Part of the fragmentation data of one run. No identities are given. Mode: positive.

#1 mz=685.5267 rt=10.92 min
313.220; 36 / 371.264; 45
380.271; 61 / 389.276; 95
409.291; 100 / 438.317; 60
438.821; 43 / 447.323; 74
467.339; 63 / 496.361; 62
505.371; 60 / 563.416; 52
621.462; 33 / 679.508; 60
680.507; 44 / 682.176; 40
682.507; 61 / 682.843; 61

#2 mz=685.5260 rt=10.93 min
380.270; 65 / 389.277; 82
409.295; 69 / 438.315; 100
438.815; 54 / 447.323; 98
467.338; 87 / 467.838; 54
496.359; 55 / 496.863; 54
505.365; 83 / 525.383; 73
563.413; 63 / 621.459; 66
679.506; 72 / 682.173; 43
682.504; 51 / 682.842; 43

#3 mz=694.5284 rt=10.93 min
117.099; 56 / 331.223; 54
375.258; 68 / 409.292; 81
431.309; 97 / 433.302; 57
438.312; 83 / 447.320; 96
460.330; 100 / 467.337; 86
489.349; 74 / 489.849; 53
491.356; 59 / 505.361; 52
518.376; 59 / 525.382; 54
607.442; 56 / 679.503; 74

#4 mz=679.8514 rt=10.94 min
175.144; 36 / 331.232; 36
342.242; 33 / 351.247; 58
380.270; 57 / 380.770; 36
389.275; 83 / 409.293; 100
409.795; 41 / 438.314; 60
438.816; 51 / 447.319; 65
466.327; 34 / 467.340; 66
496.360; 91 / 496.860; 55
505.361; 48 / 525.384; 48

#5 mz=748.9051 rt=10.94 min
117.099; 17 / 351.250; 12
380.271; 11 / 389.274; 20
417.290; 12 / 446.312; 10
447.324; 11 / 505.363; 14
533.378; 10 / 563.415; 11
679.496; 13 / 701.520; 82
701.855; 100 / 702.191; 66
702.526; 23 / 702.861; 11
737.549; 13 / 745.875; 21

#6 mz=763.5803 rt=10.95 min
233.187; 53 / 313.217; 49
380.265; 71 / 381.266; 60
409.287; 56 / 409.790; 69
438.319; 50 / 439.304; 63
467.339; 54 / 496.361; 85
681.495; 52 / 687.179; 52
716.198; 62 / 716.537; 100
716.869; 57 / 737.552; 60
759.893; 61 / 760.226; 65

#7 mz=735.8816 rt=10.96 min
108.092; 3 / 157.132; 2
380.766; 2 / 438.316; 2
447.319; 2 / 482.351; 3
496.866; 2 / 525.379; 2
583.427; 2 / 686.842; 12
687.181; 11 / 687.515; 11
687.843; 5 / 688.183; 4
688.519; 2 / 716.193; 4
716.546; 2 / 735.883; 100

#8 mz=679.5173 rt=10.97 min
117.099; 42 / 175.144; 33
186.134; 40 / 351.248; 31
380.271; 56 / 389.277; 43
409.292; 74 / 409.795; 31
438.315; 100 / 438.817; 32
447.322; 66 / 467.338; 75
467.842; 47 / 496.362; 48
505.371; 41 / 525.382; 55
554.409; 30 / 621.453; 34

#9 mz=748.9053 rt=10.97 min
342.246; 15 / 389.276; 16
417.291; 19 / 445.307; 15
446.315; 13 / 447.324; 17
463.315; 18 / 504.358; 15
504.860; 15 / 525.382; 14
562.403; 14 / 621.458; 17
701.519; 100 / 701.856; 86
702.191; 48 / 702.522; 20
702.858; 13 / 745.886; 21

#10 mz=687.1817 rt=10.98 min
331.228; 1 / 351.247; 1
380.271; 1 / 380.770; 1
389.276; 2 / 409.294; 1
438.315; 1 / 438.816; 1
447.321; 1 / 467.339; 1
496.360; 2 / 505.368; 1
525.383; 1 / 563.413; 1
621.459; 2 / 679.505; 2
685.495; 1 / 687.182; 100

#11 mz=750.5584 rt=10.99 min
117.099; 1 / 409.297; 2
417.289; 1 / 446.310; 1
447.324; 1 / 463.323; 1
505.365; 2 / 533.380; 1
562.400; 1 / 563.408; 1
679.503; 1 / 687.183; 1
687.522; 1 / 701.524; 2
701.850; 3 / 702.186; 3
737.559; 1 / 750.559; 100

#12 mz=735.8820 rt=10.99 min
331.229; 1 / 380.271; 1
389.278; 1 / 395.276; 1
409.295; 1 / 419.291; 1
424.806; 1 / 447.316; 3
453.322; 2 / 467.838; 1
482.345; 2 / 593.425; 2
686.843; 6 / 687.179; 10
687.516; 6 / 687.847; 3
688.181; 2 / 735.883; 100

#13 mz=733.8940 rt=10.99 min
115.083; 11 / 175.142; 9
233.187; 14 / 361.241; 12
380.271; 11 / 409.285; 11
424.296; 10 / 438.316; 9
447.320; 11 / 453.323; 12
467.340; 10 / 511.869; 12
686.845; 100 / 687.181; 100
687.516; 89 / 687.848; 31
688.188; 11 / 730.872; 11

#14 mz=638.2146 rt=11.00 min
166.100; 12 / 187.127; 13
351.255; 11 / 351.294; 11
386.263; 14 / 396.276; 12
437.228; 12 / 438.300; 13
456.313; 12 / 483.823; 11
490.400; 11 / 496.357; 18
498.851; 12 / 519.393; 11
527.357; 11 / 548.408; 12
635.019; 13 / 638.215; 100

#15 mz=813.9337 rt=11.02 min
87.051; 5 / 175.142; 6
541.881; 5 / 641.473; 8
686.839; 9 / 687.181; 6
687.505; 8 / 701.529; 6
701.845; 13 / 736.213; 7
750.222; 5 / 750.559; 7
764.890; 6 / 765.227; 11
765.577; 5 / 765.957; 5
766.240; 5 / 813.934; 100

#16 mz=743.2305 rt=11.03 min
186.132; 17 / 417.286; 16
438.316; 16 / 453.319; 13
505.358; 18 / 533.383; 13
563.410; 14 / 686.847; 83
687.176; 100 / 687.514; 54
687.851; 53 / 688.185; 22
701.512; 30 / 701.859; 22
702.197; 14 / 720.860; 13
721.541; 23 / 741.207; 12

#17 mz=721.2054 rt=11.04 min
117.097; 3 / 175.147; 3
186.140; 2 / 402.284; 2
433.301; 3 / 437.312; 2
438.313; 2 / 468.334; 2
489.359; 3 / 496.861; 2
666.495; 3 / 685.523; 3
701.523; 12 / 701.859; 10
702.187; 5 / 702.533; 3
718.526; 2 / 721.206; 100

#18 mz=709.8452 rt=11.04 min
496.367; 5 / 505.369; 4
686.847; 91 / 687.180; 100
687.514; 67 / 687.849; 32
688.185; 8 / 688.517; 9
688.842; 4 / 706.188; 11
706.526; 13 / 706.863; 23
707.200; 13 / 707.517; 4

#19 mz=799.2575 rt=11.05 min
409.289; 3 / 491.335; 3
577.428; 3 / 577.926; 3
649.479; 4 / 686.843; 10
687.183; 11 / 687.520; 4
687.850; 3 / 735.881; 5
750.229; 5 / 750.559; 18
750.895; 9 / 751.227; 8
751.555; 7 / 751.904; 3
796.606; 3 / 799.260; 100

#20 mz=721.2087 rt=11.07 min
117.099; 2 / 179.126; 1
186.136; 1 / 409.294; 2
431.308; 2 / 438.318; 2
438.810; 1 / 439.317; 1
447.323; 2 / 467.339; 2
491.355; 1 / 496.374; 2
505.372; 1 / 525.390; 1
546.884; 1 / 686.004; 2
701.527; 2 / 721.208; 100

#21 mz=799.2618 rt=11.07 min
99.092; 4 / 431.806; 4
432.298; 3 / 489.853; 3
505.365; 4 / 554.408; 3
576.926; 3 / 686.850; 7
687.182; 8 / 687.514; 6
687.850; 3 / 720.890; 3
735.552; 3 / 735.876; 3
750.215; 3 / 750.560; 9
750.892; 5 / 799.264; 100

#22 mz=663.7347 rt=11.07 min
144.089; 9 / 192.110; 6
335.904; 5 / 358.920; 6
409.285; 6 / 409.799; 7
418.273; 7 / 431.824; 5
467.823; 7 / 476.324; 7
490.833; 6 / 495.360; 6
525.401; 5 / 598.437; 7
659.618; 7 / 660.248; 5
661.244; 6 / 663.734; 100

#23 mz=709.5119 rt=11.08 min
674.746; 6 / 686.847; 86
687.184; 89 / 687.252; 6
687.516; 65 / 687.857; 22
688.185; 10 / 696.504; 5
705.860; 19 / 706.195; 52
706.532; 100 / 706.707; 5
706.867; 47 / 707.197; 24
707.531; 22 / 707.758; 6
707.862; 11 / 708.009; 9

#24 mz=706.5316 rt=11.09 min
117.096; 4 / 351.255; 6
389.279; 3 / 409.296; 4
429.309; 4 / 447.321; 10
495.345; 3 / 496.869; 4
621.466; 3 / 674.500; 4
674.991; 6 / 679.506; 3
686.850; 37 / 687.183; 30
687.517; 13 / 687.851; 10
702.864; 3 / 706.531; 100

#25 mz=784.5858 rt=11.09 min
409.296; 3 / 424.301; 2
439.313; 4 / 468.325; 2
475.838; 2 / 489.351; 2
496.349; 3 / 526.881; 2
554.412; 3 / 686.848; 3
687.181; 3 / 735.551; 10
735.886; 16 / 736.217; 9
736.554; 11 / 736.885; 5
737.213; 3 / 784.585; 100

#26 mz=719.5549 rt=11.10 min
380.271; 71 / 389.272; 72
409.299; 71 / 431.309; 79
431.806; 81 / 433.308; 58
438.313; 69 / 438.826; 65
460.332; 66 / 467.340; 65
496.368; 64 / 518.874; 58
547.397; 57 / 549.395; 69
563.407; 62 / 607.442; 60
716.536; 62 / 716.862; 100

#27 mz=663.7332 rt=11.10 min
117.105; 5 / 226.966; 8
255.073; 5 / 342.237; 5
366.758; 5 / 373.255; 5
411.289; 5 / 421.278; 5
477.331; 7 / 511.365; 6
598.446; 6 / 611.389; 5
637.885; 5 / 649.455; 9
652.514; 6 / 659.398; 5
660.746; 5 / 663.736; 100

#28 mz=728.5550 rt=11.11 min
157.112; 24 / 395.275; 25
415.297; 19 / 431.309; 27
438.318; 19 / 460.327; 24
482.350; 27 / 511.371; 19
518.870; 19 / 686.848; 100
687.178; 81 / 687.512; 36
705.516; 22 / 706.197; 29
706.530; 47 / 706.865; 42
707.195; 24 / 726.198; 22

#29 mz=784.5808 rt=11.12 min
175.143; 2 / 402.279; 2
409.289; 2 / 410.770; 2
424.294; 2 / 468.835; 2
475.327; 2 / 496.360; 3
584.411; 2 / 613.941; 2
663.487; 2 / 720.858; 3
735.545; 7 / 735.881; 6
736.214; 9 / 736.549; 6
736.881; 2 / 784.582; 100

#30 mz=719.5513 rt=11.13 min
117.097; 47 / 380.269; 63
380.772; 46 / 389.277; 46
402.284; 85 / 409.290; 70
431.307; 53 / 433.307; 51
438.318; 60 / 447.324; 47
460.329; 74 / 467.334; 100
489.347; 88 / 489.854; 45
505.365; 48 / 525.384; 45
679.500; 58 / 716.535; 62

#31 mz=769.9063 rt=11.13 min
87.051; 3 / 117.099; 6
417.288; 3 / 476.334; 3
533.383; 3 / 620.449; 3
706.196; 3 / 720.872; 13
721.009; 3 / 721.202; 13
721.536; 21 / 721.870; 7
722.208; 3 / 722.536; 3
750.223; 3 / 750.555; 4
750.897; 4 / 769.905; 100

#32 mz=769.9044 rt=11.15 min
165.111; 3 / 380.264; 5
409.296; 3 / 417.287; 3
447.314; 3 / 448.322; 3
504.365; 2 / 521.362; 2
706.192; 3 / 706.511; 2
720.870; 17 / 721.201; 19
721.534; 18 / 721.869; 8
722.207; 4 / 750.208; 3
766.216; 3 / 769.903; 100

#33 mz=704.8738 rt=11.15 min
117.099; 47 / 175.143; 54
342.239; 48 / 351.250; 43
380.267; 50 / 389.275; 92
409.291; 73 / 438.315; 100
447.321; 60 / 505.361; 54
525.379; 60 / 563.417; 46
583.424; 43 / 621.457; 53
679.503; 63 / 701.519; 62
701.849; 88 / 702.188; 93

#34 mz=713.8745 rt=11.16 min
117.099; 47 / 313.216; 60
373.258; 59 / 375.263; 45
380.266; 58 / 389.275; 63
402.279; 52 / 409.291; 61
431.306; 53 / 438.814; 39
447.316; 69 / 467.335; 48
489.348; 55 / 496.356; 52
711.014; 61 / 711.262; 54
711.514; 100 / 711.764; 77

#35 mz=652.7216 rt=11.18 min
174.109; 5 / 333.893; 5
345.231; 5 / 431.303; 5
461.311; 4 / 467.334; 5
475.340; 4 / 476.297; 6
560.093; 5 / 561.387; 4
585.409; 6 / 615.457; 6
615.856; 5 / 625.430; 6
627.958; 6 / 633.775; 5
650.066; 4 / 652.723; 100

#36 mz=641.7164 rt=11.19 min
327.247; 11 / 366.268; 14
377.232; 11 / 407.247; 11
437.216; 9 / 437.294; 11
466.321; 9 / 468.321; 9
491.343; 12 / 494.019; 10
518.875; 11 / 547.384; 11
591.436; 10 / 594.224; 10
599.936; 13 / 626.290; 9
638.976; 11 / 641.717; 100

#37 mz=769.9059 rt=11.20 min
115.083; 2 / 417.290; 2
417.800; 2 / 438.816; 2
447.321; 2 / 463.309; 2
562.403; 2 / 621.461; 2
637.457; 2 / 706.194; 3
706.533; 2 / 720.871; 3
721.204; 9 / 721.537; 7
721.865; 3 / 722.207; 4
722.538; 2 / 769.907; 100

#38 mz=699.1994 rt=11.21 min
117.098; 47 / 313.214; 29
331.232; 27 / 371.263; 26
380.269; 53 / 389.273; 59
409.292; 72 / 409.794; 42
438.312; 100 / 438.814; 31
447.322; 36 / 467.342; 67
467.841; 39 / 496.361; 40
496.857; 29 / 525.387; 59
554.908; 35 / 679.497; 27

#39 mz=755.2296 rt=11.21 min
409.288; 3 / 424.803; 3
453.322; 4 / 482.343; 6
511.367; 4 / 632.971; 3
651.469; 3 / 652.466; 3
706.194; 22 / 706.530; 30
706.862; 37 / 707.199; 18
707.531; 7 / 709.506; 3
711.261; 3 / 735.882; 4
736.217; 4 / 755.229; 100

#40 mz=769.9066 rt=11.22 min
389.274; 1 / 405.271; 1
409.290; 1 / 438.315; 2
446.313; 1 / 448.330; 1
583.425; 1 / 591.423; 2
621.456; 1 / 627.463; 1
706.194; 2 / 706.521; 3
706.840; 1 / 720.870; 5
721.201; 5 / 721.545; 7
721.874; 3 / 769.907; 100

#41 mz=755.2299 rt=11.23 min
186.135; 2 / 205.158; 2
419.279; 2 / 438.317; 3
453.328; 3 / 477.334; 2
496.357; 2 / 525.385; 2
563.420; 2 / 598.434; 3
706.191; 10 / 706.526; 17
706.864; 19 / 707.201; 5
707.528; 6 / 707.864; 3
708.195; 2 / 755.230; 100

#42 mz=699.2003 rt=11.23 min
115.082; 35 / 117.100; 45
175.145; 31 / 186.136; 34
380.271; 44 / 380.767; 41
389.277; 36 / 409.296; 95
438.315; 100 / 438.816; 59
447.320; 47 / 467.339; 68
467.838; 43 / 468.338; 34
496.363; 45 / 505.367; 39
563.413; 41 / 679.510; 47

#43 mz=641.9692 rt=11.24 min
117.099; 8 / 342.247; 8
349.207; 9 / 360.226; 8
373.264; 10 / 418.297; 12
431.315; 11 / 449.295; 8
454.319; 11 / 467.333; 10
488.346; 10 / 496.866; 14
503.339; 9 / 628.817; 9
634.471; 10 / 639.472; 11
639.651; 10 / 641.968; 100

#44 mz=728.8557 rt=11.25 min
706.192; 74 / 706.528; 100
706.863; 71 / 707.198; 25
707.523; 12 / 707.865; 6
725.192; 4 / 725.543; 6
725.880; 8 / 726.216; 6
726.539; 7

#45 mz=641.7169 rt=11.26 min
117.112; 10 / 163.008; 8
313.221; 11 / 327.245; 13
360.229; 8 / 373.253; 8
411.290; 9 / 418.280; 13
468.335; 8 / 496.365; 9
554.906; 11 / 599.426; 9
600.439; 8 / 612.561; 9
620.454; 8 / 639.433; 9
640.133; 8 / 641.713; 100

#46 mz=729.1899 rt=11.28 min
706.189; 82 / 706.525; 100
706.616; 5 / 706.859; 58
707.194; 28 / 707.529; 17
707.855; 5 / 711.768; 5
725.536; 6 / 725.872; 6
726.206; 11 / 726.548; 7
726.882; 4

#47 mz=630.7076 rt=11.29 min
90.984; 8 / 158.972; 18
221.018; 11 / 351.751; 8
374.240; 8 / 382.267; 8
447.321; 10 / 460.662; 8
462.323; 9 / 468.822; 11
496.350; 13 / 513.373; 8
548.881; 8 / 566.296; 8
576.422; 8 / 583.433; 13
614.697; 10 / 630.709; 100

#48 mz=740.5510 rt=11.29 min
179.126; 3 / 233.188; 3
375.262; 3 / 380.262; 3
402.289; 4 / 438.312; 3
518.380; 4 / 525.377; 4
584.428; 3 / 621.463; 3
687.501; 3 / 720.864; 11
721.197; 8 / 721.541; 4
721.861; 3 / 736.534; 5
737.283; 3 / 740.551; 100

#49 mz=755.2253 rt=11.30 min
117.097; 1 / 380.267; 1
424.292; 1 / 438.815; 1
447.319; 1 / 467.337; 2
496.856; 1 / 511.359; 2
511.860; 1 / 540.388; 1
651.461; 1 / 706.186; 5
706.523; 7 / 706.861; 8
707.194; 2 / 707.515; 2
737.541; 1 / 755.226; 100

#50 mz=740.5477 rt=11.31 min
233.189; 3 / 322.219; 3
380.272; 3 / 389.266; 3
409.298; 3 / 447.312; 2
467.834; 3 / 489.345; 3
489.841; 4 / 554.405; 3
574.418; 3 / 687.175; 3
689.256; 3 / 720.868; 6
721.213; 3 / 721.541; 3
737.542; 3 / 740.547; 100

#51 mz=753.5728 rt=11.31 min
371.267; 9 / 389.273; 9
395.269; 10 / 402.281; 10
424.298; 15 / 447.318; 13
453.316; 10 / 477.332; 9
482.338; 17 / 489.354; 9
511.363; 10 / 540.393; 9
569.405; 13 / 706.189; 88
706.524; 100 / 706.860; 65
707.185; 22 / 707.528; 21

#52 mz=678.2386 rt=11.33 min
327.236; 7 / 333.206; 7
373.258; 7 / 386.917; 7
409.282; 9 / 447.301; 9
453.308; 9 / 461.825; 7
490.353; 7 / 491.352; 7
506.360; 9 / 514.345; 8
551.411; 7 / 570.485; 7
619.708; 8 / 659.698; 7
676.392; 7 / 678.240; 100

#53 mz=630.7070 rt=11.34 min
151.099; 8 / 289.008; 9
327.250; 8 / 359.247; 9
418.276; 8 / 431.815; 9
438.311; 14 / 467.340; 11
467.824; 14 / 473.325; 8
537.357; 8 / 554.412; 10
595.369; 10 / 607.785; 10
612.474; 9 / 628.713; 8
628.938; 9 / 630.706; 100

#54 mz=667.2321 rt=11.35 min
90.986; 7 / 158.974; 14
166.097; 7 / 403.771; 7
405.269; 9 / 433.289; 9
453.314; 12 / 504.350; 9
518.368; 9 / 532.377; 6
577.410; 10 / 577.907; 11
591.429; 6 / 606.954; 9
648.487; 9 / 652.973; 7
663.984; 12 / 667.233; 100

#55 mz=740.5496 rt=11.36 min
157.116; 2 / 373.257; 2
375.258; 1 / 380.274; 2
389.277; 1 / 402.279; 2
409.290; 2 / 409.791; 1
431.299; 3 / 438.317; 2
438.813; 2 / 447.321; 1
460.323; 1 / 489.349; 2
496.357; 1 / 737.033; 2
737.542; 2 / 740.552; 100

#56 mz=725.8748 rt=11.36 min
157.112; 3 / 313.212; 3
400.294; 3 / 409.288; 3
438.310; 4 / 447.325; 3
505.361; 4 / 525.369; 3
583.920; 4 / 621.455; 4
680.514; 3 / 706.188; 24
706.524; 19 / 706.856; 16
707.190; 5 / 707.520; 3
722.201; 3 / 725.874; 100

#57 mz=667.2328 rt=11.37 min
158.973; 10 / 278.227; 6
359.252; 5 / 374.253; 7
377.236; 5 / 453.331; 10
461.315; 7 / 475.318; 5
518.374; 8 / 532.365; 7
547.391; 6 / 569.405; 6
579.414; 6 / 631.203; 5
659.811; 6 / 663.966; 10
664.226; 8 / 667.235; 100

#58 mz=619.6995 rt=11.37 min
89.066; 14 / 99.093; 15
117.095; 26 / 135.094; 15
163.009; 15 / 175.070; 15
262.176; 15 / 302.193; 14
316.202; 15 / 335.158; 14
343.298; 14 / 394.000; 16
403.292; 14 / 447.277; 15
540.036; 17 / 554.897; 15
612.938; 15 / 619.701; 100

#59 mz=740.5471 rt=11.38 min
351.240; 1 / 373.256; 2
389.273; 1 / 402.286; 2
409.286; 1 / 431.304; 1
438.313; 2 / 447.317; 1
460.325; 1 / 460.832; 1
467.835; 1 / 489.348; 2
518.376; 1 / 525.379; 1
547.389; 1 / 737.039; 1
737.545; 1 / 740.549; 100

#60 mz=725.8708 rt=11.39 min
117.097; 2 / 331.229; 2
380.265; 2 / 409.291; 2
438.311; 2 / 438.815; 2
447.314; 2 / 467.333; 3
496.357; 3 / 496.856; 3
525.383; 2 / 583.423; 2
679.499; 2 / 689.241; 2
706.184; 11 / 706.521; 8
706.856; 6 / 725.871; 100

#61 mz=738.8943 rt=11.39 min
117.096; 47 / 373.255; 43
373.760; 55 / 402.282; 68
409.288; 48 / 431.801; 46
433.310; 45 / 438.312; 73
447.320; 100 / 460.325; 99
460.821; 41 / 467.332; 71
467.838; 41 / 518.373; 46
736.528; 68 / 736.777; 92
737.018; 51 / 737.281; 65

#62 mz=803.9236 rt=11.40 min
380.758; 4 / 381.260; 3
389.271; 4 / 447.319; 5
460.324; 4 / 489.344; 4
504.349; 4 / 519.180; 3
526.874; 4 / 555.381; 3
706.184; 4 / 706.522; 3
740.217; 6 / 754.891; 8
755.232; 22 / 755.550; 10
755.897; 7 / 803.925; 100

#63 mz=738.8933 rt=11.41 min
99.086; 67 / 175.143; 83
389.271; 68 / 402.282; 69
409.292; 88 / 431.305; 78
433.297; 76 / 438.312; 75
447.315; 67 / 467.330; 86
489.347; 78 / 496.355; 69
505.356; 71 / 679.506; 81
723.525; 70 / 736.776; 100
737.025; 86 / 737.277; 68

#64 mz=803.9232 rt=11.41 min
347.219; 4 / 371.255; 4
446.320; 5 / 449.284; 4
511.360; 4 / 518.873; 5
549.399; 4 / 563.403; 5
584.424; 5 / 725.533; 4
726.222; 6 / 734.873; 4
740.200; 6 / 740.541; 5
754.892; 6 / 755.221; 9
755.554; 6 / 803.923; 100

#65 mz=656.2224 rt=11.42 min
186.137; 7 / 374.240; 7
381.258; 9 / 386.263; 11
425.789; 11 / 439.301; 7
446.301; 7 / 461.322; 9
465.322; 10 / 470.327; 7
504.350; 10 / 599.421; 7
619.434; 7 / 630.432; 7
641.471; 7 / 652.723; 11
653.221; 9 / 656.225; 100

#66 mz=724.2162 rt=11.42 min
175.142; 45 / 342.237; 52
380.269; 46 / 409.287; 59
409.787; 38 / 438.307; 100
447.314; 68 / 467.332; 65
467.839; 63 / 496.355; 59
505.362; 57 / 524.368; 43
554.904; 42 / 612.946; 40
679.496; 43 / 680.499; 38
721.199; 64 / 721.524; 91

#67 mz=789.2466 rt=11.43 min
237.166; 4 / 255.176; 3
359.238; 3 / 380.274; 3
396.282; 3 / 446.306; 3
467.336; 3 / 496.359; 3
562.403; 3 / 665.458; 3
725.545; 3 / 740.204; 9
740.546; 24 / 740.880; 21
741.212; 11 / 741.548; 5
748.029; 3 / 789.248; 100

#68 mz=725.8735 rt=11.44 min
371.258; 1 / 380.268; 2
389.272; 2 / 409.288; 3
438.313; 2 / 447.318; 2
467.333; 2 / 467.837; 2
496.360; 1 / 505.363; 2
554.400; 2 / 563.407; 1
621.458; 1 / 679.505; 1
706.187; 1 / 706.517; 1
706.859; 1 / 725.873; 100

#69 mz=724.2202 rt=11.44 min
186.134; 47 / 351.246; 56
371.262; 46 / 380.267; 64
380.771; 51 / 389.275; 55
409.287; 48 / 429.310; 48
438.313; 100 / 438.810; 61
447.318; 98 / 467.336; 77
496.357; 63 / 496.860; 48
525.380; 82 / 554.404; 49
679.496; 87 / 721.527; 74

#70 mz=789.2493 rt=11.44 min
357.250; 3 / 417.776; 3
438.313; 2 / 446.312; 6
475.330; 3 / 540.387; 3
540.890; 3 / 554.405; 3
562.910; 3 / 725.541; 4
726.206; 7 / 740.213; 10
740.550; 18 / 740.882; 21
741.219; 6 / 741.563; 4
759.931; 2 / 789.250; 100

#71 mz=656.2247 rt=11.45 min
87.053; 5 / 144.084; 5
361.238; 6 / 380.259; 8
389.270; 6 / 433.302; 6
447.315; 5 / 458.826; 6
468.320; 5 / 511.365; 9
570.409; 5 / 599.438; 7
606.438; 7 / 612.448; 5
619.446; 5 / 634.986; 5
653.435; 5 / 656.224; 100

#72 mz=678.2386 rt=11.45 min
144.081; 9 / 148.993; 10
179.130; 7 / 188.117; 8
247.121; 8 / 403.799; 9
456.659; 8 / 489.339; 9
519.385; 8 / 562.394; 9
578.906; 8 / 656.246; 9
658.825; 8 / 665.467; 12
665.988; 8 / 671.458; 8
674.971; 8 / 678.235; 100

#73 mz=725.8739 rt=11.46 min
342.237; 1 / 380.268; 1
389.272; 1 / 409.291; 2
409.790; 1 / 438.313; 2
438.814; 1 / 447.318; 2
467.336; 3 / 467.837; 2
496.358; 1 / 505.362; 2
525.377; 2 / 525.881; 1
563.411; 1 / 621.457; 1
679.498; 1 / 725.874; 100

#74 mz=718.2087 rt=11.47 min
117.099; 25 / 157.113; 25
175.147; 29 / 351.246; 28
380.270; 48 / 389.276; 30
409.294; 51 / 438.309; 100
438.813; 22 / 447.318; 27
467.337; 32 / 496.360; 53
496.859; 41 / 505.363; 29
525.375; 36 / 554.403; 30
583.430; 23 / 612.449; 22

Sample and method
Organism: Mus musculus
Mass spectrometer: maXis
Sample: treatment: drinking water only (control); time: day after treatment: d18; method: C18 reverse phase, positive ESI LC-MS/MS; treatment stage: Post-treatment; material: feces
Keywords: Metabolomics
Repository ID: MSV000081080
